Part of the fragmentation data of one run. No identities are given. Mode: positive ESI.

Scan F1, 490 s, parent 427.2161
203.099:1.000|70.067:0.483|294.179:0.302|86.096:0.257|409.236:0.229|391.252:0.224|409.198:0.153|198.095:0.142|120.084:0.138|171.116:0.132|228.092:0.114|197.119:0.106|145.022:0.091|85.051:0.046|307.147:0.044|265.148:0.041|263.109:0.041|129.109:0.029

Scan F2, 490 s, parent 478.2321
263.141:1.000|320.165:0.352|70.068:0.251|155.076:0.122|364.149:0.117|331.182:0.112|217.138:0.109|159.074:0.093|131.081:0.084|127.089:0.083|221.103:0.073|339.049:0.068|174.970:0.065|120.083:0.061|264.124:0.060|370.135:0.047|331.164:0.045|322.124:0.044

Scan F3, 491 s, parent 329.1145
171.092:1.000|169.076:0.270|70.068:0.120|170.139:0.112|98.986:0.110|144.044:0.098|143.074:0.079|144.081:0.075|311.108:0.073|169.136:0.058|286.071:0.051|170.087:0.050|198.130:0.047|71.069:0.045|208.092:0.044|283.130:0.042|130.063:0.041|198.048:0.041

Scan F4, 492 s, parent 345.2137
129.102:1.000|189.122:0.771|143.118:0.696|72.082:0.632|157.098:0.496|86.098:0.491|132.102:0.387|137.057:0.290|327.215:0.244|214.117:0.176|298.185:0.130|167.073:0.097|249.093:0.095|177.048:0.080|171.107:0.079|164.075:0.077|70.071:0.075|148.000:0.073

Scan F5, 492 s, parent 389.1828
144.079:1.000|171.091:0.341|389.179:0.194|158.042:0.138|267.997:0.110|154.060:0.086|182.061:0.085|356.050:0.084|272.137:0.081|156.066:0.078|155.083:0.075|191.034:0.074|201.084:0.073|229.083:0.068|356.076:0.063|216.052:0.059|283.106:0.053|86.097:0.050

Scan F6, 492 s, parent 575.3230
575.316:1.000|213.123:0.502|214.127:0.264|447.260:0.142|363.210:0.108|263.140:0.105|530.303:0.098|70.067:0.090|235.144:0.083|136.075:0.083|264.139:0.082|402.129:0.066|236.148:0.065|137.078:0.057|558.309:0.053|491.278:0.047|402.156:0.045|530.283:0.044

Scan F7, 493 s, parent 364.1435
212.059:1.000|168.069:0.579|174.112:0.536|221.127:0.476|97.992:0.391|267.166:0.310|128.106:0.259|86.098:0.256|132.102:0.251|120.080:0.223|166.053:0.206|156.101:0.192|176.105:0.145|70.069:0.143|158.092:0.124|249.125:0.121|116.072:0.106|230.076:0.089

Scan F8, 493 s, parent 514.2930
245.114:1.000|209.094:0.386|244.125:0.383|132.102:0.328|70.066:0.295|187.110:0.279|182.100:0.270|188.112:0.261|399.225:0.200|181.101:0.189|496.296:0.182|210.092:0.178|341.089:0.176|358.216:0.155|155.080:0.136|86.100:0.127|171.112:0.119|229.160:0.110

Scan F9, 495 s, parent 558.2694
385.164:1.000|212.059:0.616|168.070:0.140|297.149:0.082|230.069:0.048|272.079:0.046|343.151:0.038|97.992:0.035|403.180:0.032|166.053:0.025|383.943:0.015|367.156:0.014|538.242:0.013|126.023:0.013|558.276:0.010

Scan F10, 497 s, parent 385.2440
212.059:1.000|168.068:0.378|97.992:0.322|166.052:0.128|230.069:0.115|169.132:0.110|126.021:0.091|70.067:0.090|385.246:0.072|297.143:0.066|272.082:0.065|343.149:0.050|197.126:0.042|209.090:0.039|181.095:0.039|122.028:0.033|288.184:0.033|340.184:0.032

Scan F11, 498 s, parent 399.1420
241.078:1.000|173.083:0.614|239.074:0.584|212.064:0.582|309.150:0.547|111.970:0.447|295.102:0.382|311.111:0.313|295.137:0.305|244.043:0.278|357.118:0.252|70.067:0.242|86.099:0.227|132.095:0.204|211.105:0.194|195.044:0.186|191.091:0.184|181.091:0.179

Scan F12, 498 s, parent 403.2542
86.095:1.000|215.134:0.920|272.157:0.892|170.012:0.787|212.059:0.693|359.176:0.656|159.080:0.655|233.147:0.628|141.981:0.593|186.045:0.561|330.101:0.551|244.090:0.541|385.174:0.510|74.064:0.503|201.117:0.368|385.150:0.340|168.070:0.337|126.091:0.292

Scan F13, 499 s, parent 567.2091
281.019:1.000|567.213:0.622|394.107:0.460|436.117:0.365|392.127:0.197|235.016:0.114|265.033:0.099|191.082:0.095|376.087:0.086|549.201:0.078|366.118:0.072|359.142:0.071|237.030:0.066|245.133:0.063|263.013:0.058|322.051:0.050|246.134:0.048|244.131:0.045

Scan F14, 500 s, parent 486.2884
215.137:1.000|169.138:0.886|229.156:0.545|272.154:0.500|486.295:0.459|281.021:0.381|70.068:0.379|394.092:0.338|199.142:0.321|284.156:0.319|316.207:0.303|316.193:0.269|312.177:0.268|173.091:0.249|432.199:0.236|211.137:0.220|204.093:0.216|191.083:0.209

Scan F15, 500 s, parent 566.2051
244.123:1.000|394.105:0.852|245.133:0.639|281.017:0.611|479.157:0.457|349.122:0.308|358.210:0.274|393.124:0.215|391.123:0.215|147.076:0.205|530.204:0.176|191.080:0.172|383.150:0.118|70.067:0.117|235.012:0.111|130.048:0.110|265.020:0.092|209.089:0.087

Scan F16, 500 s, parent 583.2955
565.185:1.000|173.091:0.738|383.219:0.588|70.067:0.453|395.175:0.398|452.208:0.383|565.275:0.381|340.192:0.369|340.156:0.296|566.256:0.286|244.133:0.282|283.151:0.270|209.095:0.261|244.162:0.250|399.061:0.240|231.105:0.183|212.060:0.175|452.191:0.170

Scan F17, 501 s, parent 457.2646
457.258:1.000|70.067:0.917|340.197:0.779|181.097:0.690|183.152:0.510|324.225:0.489|229.104:0.343|187.110:0.310|211.143:0.307|132.104:0.277|120.079:0.248|326.175:0.245|201.114:0.235|341.213:0.223|217.124:0.222|209.088:0.218|209.102:0.218|229.152:0.206

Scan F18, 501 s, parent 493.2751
156.077:1.000|86.097:0.461|378.196:0.334|217.132:0.177|110.072:0.161|230.138:0.156|208.076:0.148|458.205:0.147|421.231:0.141|350.174:0.128|269.168:0.113|279.124:0.086|279.141:0.086|272.089:0.085|84.046:0.079|179.068:0.069|146.057:0.062|136.075:0.060

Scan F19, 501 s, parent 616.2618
233.129:1.000|501.200:0.806|376.191:0.771|338.137:0.762|473.205:0.755|261.121:0.396|70.067:0.251|580.296:0.246|616.269:0.209|116.070:0.179|226.123:0.166|255.089:0.163|354.178:0.144|279.132:0.135|362.176:0.097|259.122:0.096|245.122:0.093|227.099:0.090

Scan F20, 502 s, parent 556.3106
217.134:1.000|188.104:0.404|144.081:0.302|200.105:0.283|170.095:0.099|378.147:0.053|199.122:0.043|167.074:0.041|70.070:0.039|267.103:0.038|156.078:0.034|187.119:0.028|182.100:0.027|538.214:0.027|378.124:0.025|182.094:0.023|394.105:0.023|538.147:0.020

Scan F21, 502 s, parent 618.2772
245.120:1.000|244.129:0.809|374.166:0.249|70.066:0.218|408.190:0.198|147.077:0.153|407.200:0.135|374.211:0.130|217.138:0.119|183.151:0.112|227.105:0.110|471.226:0.092|279.129:0.090|130.049:0.081|211.148:0.078|261.123:0.078|601.287:0.066|362.175:0.066

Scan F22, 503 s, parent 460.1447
177.055:1.000|145.027:0.504|266.086:0.295|152.057:0.219|178.071:0.189|284.098:0.173|117.034:0.152|442.121:0.149|202.070:0.140|220.082:0.082|149.060:0.072|414.199:0.064|248.078:0.056|134.038:0.055|442.153:0.050|70.067:0.049|135.036:0.046|173.094:0.041

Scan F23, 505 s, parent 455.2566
227.105:1.000|340.190:0.646|455.257:0.507|199.108:0.478|70.067:0.291|226.119:0.243|231.096:0.145|229.156:0.141|339.200:0.076|187.128:0.076|198.133:0.070|170.098:0.067|116.072:0.066|115.089:0.055|312.207:0.050|437.189:0.046|198.121:0.045|158.097:0.034

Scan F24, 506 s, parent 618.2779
244.129:1.000|245.126:0.827|408.200:0.235|147.077:0.207|211.142:0.164|70.067:0.155|183.152:0.122|505.252:0.121|227.103:0.108|374.165:0.099|375.201:0.086|261.121:0.085|212.149:0.083|136.074:0.079|407.182:0.070|130.051:0.068|601.343:0.064|233.125:0.060

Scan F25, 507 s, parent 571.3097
245.113:1.000|214.117:0.345|358.192:0.121|197.092:0.112|70.068:0.111|170.095:0.090|327.197:0.065|169.099:0.064|387.209:0.063|72.082:0.057|187.123:0.048|188.117:0.044|158.096:0.042|299.207:0.040|227.099:0.039|186.124:0.037|270.157:0.036|386.191:0.034

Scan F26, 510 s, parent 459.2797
185.163:1.000|247.127:0.978|86.098:0.881|213.162:0.745|170.096:0.665|158.100:0.404|441.169:0.358|187.124:0.310|326.249:0.291|171.094:0.223|69.073:0.212|72.082:0.193|158.089:0.177|187.116:0.154|346.200:0.141|341.109:0.140|308.089:0.133|459.274:0.122

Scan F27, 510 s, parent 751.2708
565.158:1.000|547.141:0.306|469.116:0.282|379.081:0.159|499.122:0.144|457.115:0.114|529.130:0.097|511.124:0.096|397.083:0.092|244.129:0.085|415.107:0.084|403.085:0.082|409.100:0.076|325.079:0.063|349.071:0.060|451.118:0.056|187.121:0.054|337.077:0.053

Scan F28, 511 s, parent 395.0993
170.093:1.000|187.120:0.541|229.105:0.281|223.084:0.278|217.106:0.205|377.209:0.181|155.074:0.174|91.056:0.133|84.044:0.128|178.085:0.124|72.083:0.118|143.090:0.111|138.055:0.109|231.088:0.071|151.088:0.057|130.086:0.053|86.098:0.043

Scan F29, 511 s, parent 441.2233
357.176:1.000|230.141:0.262|405.189:0.254|405.208:0.241|423.215:0.234|164.105:0.174|212.124:0.148|177.052:0.143|187.121:0.126|170.094:0.120|244.099:0.101|387.202:0.085|279.166:0.082|198.096:0.078|196.134:0.078|441.225:0.078|158.095:0.070|86.098:0.069

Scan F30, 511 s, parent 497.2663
382.205:1.000|354.206:0.642|170.099:0.578|158.096:0.450|187.123:0.373|269.116:0.336|70.068:0.328|488.223:0.301|240.141:0.264|334.111:0.249|213.120:0.149|116.079:0.147|183.115:0.138|354.229:0.128|115.091:0.110|172.105:0.089|141.073:0.081|311.120:0.060

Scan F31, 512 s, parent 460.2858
201.043:1.000|187.119:0.609|170.100:0.579|171.100:0.486|158.098:0.443|214.157:0.326|213.162:0.325|86.097:0.310|244.125:0.290|185.166:0.252|442.188:0.234|241.991:0.231|424.256:0.229|274.131:0.215|169.079:0.193|159.103:0.187|460.280:0.159|87.100:0.156

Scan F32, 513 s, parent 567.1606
513.126:1.000|567.165:0.744|549.147:0.697|531.126:0.696|429.110:0.677|381.085:0.537|411.097:0.491|363.078:0.455|495.110:0.415|393.080:0.354|337.086:0.343|380.086:0.341|483.113:0.327|405.089:0.323|447.103:0.322|327.077:0.311|477.100:0.302|501.117:0.276

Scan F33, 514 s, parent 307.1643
70.067:1.000|210.109:0.817|136.075:0.743|72.083:0.159|130.062:0.143|180.034:0.126|151.068:0.115|147.041:0.114|56.967:0.094|91.056:0.090|86.099:0.087|71.089:0.079|82.992:0.056|107.055:0.032|81.030:0.028|68.969:0.026

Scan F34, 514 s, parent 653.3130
413.236:1.000|548.272:0.774|280.204:0.432|520.275:0.390|338.140:0.363|653.316:0.206|183.151:0.205|316.186:0.125|70.067:0.122|407.202:0.118|435.195:0.112|635.318:0.086|308.187:0.082|538.298:0.079|435.179:0.071|211.142:0.064|255.091:0.059|538.281:0.057

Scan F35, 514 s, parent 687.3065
515.225:1.000|368.155:0.845|487.227:0.314|173.094:0.177|669.199:0.080|669.243:0.080|222.092:0.075|170.099:0.060|240.103:0.060|70.070:0.058|320.170:0.055|240.089:0.054|158.097:0.048|340.152:0.043|84.044:0.042|129.067:0.039|245.112:0.036|507.213:0.035

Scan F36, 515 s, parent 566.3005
512.130:1.000|428.099:0.797|548.147:0.594|410.098:0.583|392.084:0.527|380.088:0.512|482.115:0.441|350.073:0.388|326.076:0.344|530.129:0.344|434.095:0.311|494.118:0.292|338.077:0.271|530.154:0.240|427.109:0.240|476.117:0.238|500.118:0.235|308.067:0.235

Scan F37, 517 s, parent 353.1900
254.120:1.000|72.083:0.945|120.082:0.937|167.087:0.853|166.085:0.741|121.084:0.592|253.117:0.554|187.109:0.493|159.113:0.361|208.112:0.326|160.114:0.321|73.087:0.250|188.112:0.247|207.113:0.236|236.105:0.234|169.076:0.228|268.071:0.226|145.087:0.192

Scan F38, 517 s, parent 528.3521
170.095:1.000|227.177:0.926|187.121:0.786|199.181:0.641|158.098:0.561|342.234:0.467|116.069:0.429|86.098:0.301|188.123:0.290|148.064:0.178|70.067:0.177|344.171:0.151|348.102:0.121|510.141:0.110|245.112:0.102|173.090:0.086|305.165:0.085|72.082:0.069

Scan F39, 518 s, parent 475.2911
170.095:1.000|187.123:0.726|158.097:0.508|144.083:0.093|168.084:0.075|143.076:0.072|130.063:0.033|155.073:0.030|171.103:0.023|154.068:0.022|144.100:0.013|128.067:0.012|169.085:0.012|160.116:0.011|117.066:0.011|295.117:0.010

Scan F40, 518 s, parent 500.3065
215.140:1.000|187.143:0.345|286.177:0.271|203.103:0.269|70.070:0.263|187.124:0.251|482.200:0.138|272.097:0.132|316.178:0.122|86.098:0.112|171.093:0.097|137.053:0.094|130.058:0.091|296.093:0.079|482.274:0.075|170.100:0.067|270.146:0.066|328.187:0.062

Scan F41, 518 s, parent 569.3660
187.106:1.000|383.263:0.877|213.159:0.841|312.227:0.667|185.165:0.591|258.144:0.231|355.268:0.179|284.195:0.128|70.067:0.123|86.097:0.103|270.181:0.086|72.082:0.081|267.207:0.071|357.209:0.061|169.097:0.054|141.103:0.049|480.320:0.043|171.114:0.037

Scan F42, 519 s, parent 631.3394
631.334:1.000|244.130:0.401|613.317:0.162|245.133:0.158|187.136:0.152|614.307:0.150|400.179:0.091|286.110:0.085|388.175:0.079|240.131:0.070|187.106:0.069|484.201:0.067|483.214:0.066|383.163:0.059|251.096:0.048|501.224:0.045|121.082:0.044|187.147:0.041

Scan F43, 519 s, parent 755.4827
569.363:1.000|383.266:0.476|187.107:0.233|213.156:0.211|312.228:0.204|185.167:0.130|258.150:0.095|357.203:0.056|355.259:0.049|737.180:0.040|284.192:0.037|513.202:0.033|480.322:0.032|312.244:0.029|356.186:0.028|72.085:0.025|507.180:0.025|491.216:0.024

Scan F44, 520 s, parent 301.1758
144.101:1.000|130.086:0.706|84.082:0.443|70.066:0.423|116.072:0.080|241.132:0.074|55.057:0.070|56.054:0.067|67.054:0.061|82.067:0.059|156.109:0.052|195.093:0.041|198.086:0.033|139.995:0.032|86.097:0.031|169.071:0.031|135.049:0.028|171.091:0.023

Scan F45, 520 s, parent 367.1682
144.081:1.000|170.094:0.926|367.168:0.594|199.121:0.417|156.079:0.310|204.083:0.285|167.074:0.218|157.088:0.178|182.100:0.150|206.106:0.140|143.079:0.138|182.088:0.120|155.075:0.105|154.063:0.105|130.065:0.101|158.098:0.100|350.150:0.100|216.090:0.098

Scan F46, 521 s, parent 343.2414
200.186:1.000|211.144:0.793|325.175:0.718|86.099:0.704|199.182:0.527|87.101:0.516|70.067:0.499|116.072:0.484|182.116:0.443|297.152:0.299|231.090:0.264|225.151:0.234|162.118:0.166|251.045:0.165|325.197:0.156|299.169:0.135|227.175:0.131|149.985:0.128

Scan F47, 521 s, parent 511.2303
511.231:1.000|253.129:0.175|156.075:0.155|235.115:0.139|70.067:0.086|429.181:0.070|493.189:0.066|231.107:0.052|110.072:0.051|120.084:0.044|213.129:0.043|467.185:0.037|465.256:0.037|191.124:0.035|391.086:0.034|356.152:0.032|493.207:0.028|257.047:0.027

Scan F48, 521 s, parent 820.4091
469.228:1.000|245.113:0.983|352.184:0.498|253.116:0.185|187.108:0.161|166.085:0.102|820.408:0.098|159.116:0.056|120.081:0.033|802.330:0.032|491.199:0.025|322.165:0.025|227.102:0.021|72.081:0.017|197.122:0.016|334.186:0.013|703.229:0.012|70.065:0.011

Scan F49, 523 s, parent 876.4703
408.251:1.000|227.177:0.786|469.229:0.636|245.113:0.546|199.180:0.457|876.473:0.219|408.201:0.156|525.262:0.152|469.200:0.136|632.213:0.093|295.168:0.089|470.243:0.064|300.160:0.051|491.219:0.049|165.050:0.038|245.159:0.035|519.215:0.034|394.173:0.029

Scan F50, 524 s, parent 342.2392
86.097:1.000|199.180:0.725|116.069:0.463|70.068:0.249|227.180:0.186|229.153:0.047|266.026:0.046|69.073:0.033|192.041:0.030|154.990:0.028|84.047:0.026|120.080:0.023|84.080:0.016|172.074:0.015|294.011:0.015|164.077:0.015|259.143:0.014|229.135:0.013

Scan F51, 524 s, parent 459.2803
147.102:1.000|73.067:0.459|55.057:0.190|75.046:0.125|131.071:0.121|57.036:0.113|337.072:0.109|203.129:0.100|187.107:0.099|367.235:0.086|149.083:0.078|413.176:0.069|70.070:0.057|309.096:0.049|130.050:0.048|309.129:0.045|217.116:0.044|229.079:0.039

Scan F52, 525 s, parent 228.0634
199.096:1.000|154.068:0.516|157.082:0.347|184.073:0.282|81.036:0.264|228.065:0.209|155.069:0.173|70.068:0.130|72.942:0.118|129.073:0.118|129.064:0.079|95.082:0.068|143.074:0.041

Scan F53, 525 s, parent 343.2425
325.179:1.000|211.144:0.781|86.098:0.736|200.181:0.609|182.120:0.547|116.069:0.524|267.018:0.475|70.068:0.361|279.171:0.361|193.087:0.346|117.072:0.278|199.182:0.270|151.037:0.255|200.091:0.211|227.176:0.200|136.074:0.194|183.147:0.180|71.072:0.168

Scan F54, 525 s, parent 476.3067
147.101:1.000|459.274:0.310|73.067:0.292|203.125:0.149|131.072:0.139|367.227:0.118|55.057:0.091|75.046:0.084|295.177:0.077|149.083:0.067|309.108:0.058|144.096:0.043|457.819:0.041|333.189:0.039|266.105:0.039|223.113:0.035|57.039:0.032|86.099:0.031

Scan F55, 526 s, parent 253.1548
128.107:1.000|253.154:0.217|70.067:0.209|110.098:0.145|108.082:0.092|56.053:0.052|71.076:0.051|83.049:0.049|55.058:0.048|139.087:0.035|225.163:0.032|152.104:0.030|93.071:0.027|196.125:0.026|180.098:0.026|197.088:0.026|95.076:0.025|82.067:0.022

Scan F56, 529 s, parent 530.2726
530.272:1.000|268.140:0.213|263.140:0.122|383.209:0.076|240.148:0.059|70.067:0.058|209.092:0.025|112.086:0.022|286.158:0.022|383.195:0.021|251.108:0.019|512.215:0.019|181.098:0.017|223.116:0.015|255.144:0.015|115.088:0.011|116.072:0.009|348.160:0.009

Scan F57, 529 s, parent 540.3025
540.298:1.000|231.098:0.528|197.127:0.268|310.211:0.167|70.066:0.162|169.132:0.144|344.185:0.103|183.151:0.059|86.098:0.053|456.190:0.050|441.245:0.043|292.206:0.032|213.121:0.030|441.226:0.030|211.143:0.024|141.142:0.018|282.218:0.013|98.059:0.012

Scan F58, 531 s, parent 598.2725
245.113:1.000|229.152:0.242|598.269:0.217|70.067:0.120|383.151:0.053|467.163:0.030|227.100:0.027|358.191:0.026|580.241:0.026|86.100:0.025|580.210:0.022|401.168:0.022|241.084:0.022|183.144:0.021|293.086:0.020|374.168:0.018|358.182:0.018|340.196:0.017

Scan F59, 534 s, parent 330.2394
72.083:1.000|171.149:0.695|199.145:0.203|231.170:0.130|55.057:0.124|86.098:0.066|132.101:0.051|312.115:0.025|170.095:0.021|162.082:0.020|143.148:0.017|185.166:0.017|116.069:0.015|70.069:0.013

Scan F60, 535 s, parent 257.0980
182.086:1.000|206.082:0.824|239.113:0.407|170.058:0.374|239.124:0.370|183.087:0.194|207.086:0.172|70.066:0.160|209.110:0.138|201.111:0.136|120.082:0.105|165.130:0.061|131.059:0.055

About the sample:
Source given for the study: vinegar
MS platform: Agilent 5977B,  TripleTOF5600
Sample: material: commercial vinegar
Project: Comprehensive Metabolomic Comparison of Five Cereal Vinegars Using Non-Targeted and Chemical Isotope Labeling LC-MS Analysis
